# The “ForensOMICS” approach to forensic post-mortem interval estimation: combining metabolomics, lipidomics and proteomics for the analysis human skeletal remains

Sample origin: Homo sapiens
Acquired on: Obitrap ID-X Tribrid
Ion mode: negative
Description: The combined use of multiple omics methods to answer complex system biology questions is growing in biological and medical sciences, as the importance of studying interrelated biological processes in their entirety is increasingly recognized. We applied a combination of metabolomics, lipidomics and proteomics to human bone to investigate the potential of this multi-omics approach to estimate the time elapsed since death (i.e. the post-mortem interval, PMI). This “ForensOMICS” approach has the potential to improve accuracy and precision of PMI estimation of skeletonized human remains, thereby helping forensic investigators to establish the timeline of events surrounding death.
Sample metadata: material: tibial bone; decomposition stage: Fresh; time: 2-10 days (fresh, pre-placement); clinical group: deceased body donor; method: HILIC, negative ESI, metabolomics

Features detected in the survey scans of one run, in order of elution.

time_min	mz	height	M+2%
2.82	727.460	5.3e4	-
2.82	463.325	5.2e4	-
2.82	715.533	4.8e4	-
2.82	421.278	4.7e4	-
2.82	655.439	4.7e4	-
2.82	587.377	4.5e4	-
2.82	612.388	4.5e4	-
2.82	737.482	4.2e4	-
2.83	513.378	2.3e5	-
2.83	827.585	2.2e5	-
2.83	691.477	1.5e5	-
2.83	807.559	1.4e5	-
2.83	658.458	8.7e4	-
2.83	463.377	8.1e4	-
2.83	778.278	6.9e4	-
2.83	377.243	6.9e4	-
2.83	1004.673	5.8e4	-
2.83	633.491	5.7e4	-
2.83	726.519	5.1e4	-
2.83	543.351	4.9e4	-
2.83	406.305	4.8e4	-
2.83	652.321	4.4e4	-
2.83	1023.730	4.4e4	-
2.84	477.323	2.5e5	-
2.84	374.131	8.7e4	-
2.84	529.336	5.1e4	-
2.84	661.400	4.4e4	-
2.85	471.378	1.3e5	-
2.85	527.288	1.1e5	-
2.85	617.286	5.3e4	-
2.85	1037.708	5.2e4	-
2.85	544.384	4.6e4	-
2.86	879.578	2.2e5	-
2.86	499.362	1.4e5	-
2.86	1003.669	9.5e4	-
2.86	805.543	9.2e4	-
2.86	470.357	9.1e4	-
2.86	741.475	7.9e4	-
2.86	483.366	7.0e4	-
2.86	1021.714	5.7e4	-
